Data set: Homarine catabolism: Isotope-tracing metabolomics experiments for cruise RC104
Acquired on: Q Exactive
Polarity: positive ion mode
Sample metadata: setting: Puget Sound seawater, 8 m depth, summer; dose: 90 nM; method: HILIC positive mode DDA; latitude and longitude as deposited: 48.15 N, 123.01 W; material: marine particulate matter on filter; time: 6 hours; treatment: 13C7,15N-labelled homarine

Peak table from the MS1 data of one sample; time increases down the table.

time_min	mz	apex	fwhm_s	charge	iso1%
18.30	345.9415	9.0e3	21	-	-
18.30	114.9555	8.9e3	7	-	-
18.30	129.1023	6.9e3	41	-	-
18.32	123.0152	8.0e3	205	-	-
18.32	279.0011	7.7e3	92	-	-
18.32	243.2066	7.3e3	37	-	-
18.32	256.9873	7.0e3	34	-	-
18.32	238.9507	6.7e3	20	-	-
18.32	433.9330	6.5e3	27	-	-
18.34	243.0163	6.9e3	20	-	-
18.39	255.9621	8.7e3	19	-	-
18.39	137.0559	6.8e3	10	-	-
18.41	109.0763	7.6e3	79	-	-
18.41	223.0500	7.3e3	5	-	-
18.41	173.1284	7.2e3	35	-	-
18.43	182.0923	9.7e3	158	-	-
18.43	101.0794	8.5e3	112	-	-
18.43	244.9344	7.6e3	39	-	-
18.43	99.9877	6.8e3	13	-	-
18.43	196.9752	6.7e3	15	-	-
18.46	198.0008	2.4e4	375	-	-
18.46	167.0614	8.2e3	123	-	-
18.46	224.9872	8.1e3	24	-	-
18.46	159.0614	8.0e3	98	-	-
18.46	525.8928	7.7e3	24	-	-
18.46	73.0782	7.5e3	28	-	-
18.46	183.0349	7.3e3	10	-	-
18.46	137.0501	7.2e3	63	-	-
18.46	186.0359	7.0e3	11	-	-
18.48	130.0863	3.4e4	57	-	-
18.48	284.1966	3.2e4	493	-	-
18.48	437.9963	2.2e4	270	-	-
18.48	221.0167	1.2e4	125	-	-
18.48	439.9938	8.8e3	156	-	-
18.48	165.0508	7.8e3	38	-	-
18.48	222.1122	7.4e3	14	-	-
18.51	178.9626	8.2e3	55	-	-
18.51	181.1627	6.9e3	11	-	-
18.51	144.0308	6.8e3	11	-	-
18.53	180.0728	1.1e4	81	-	-
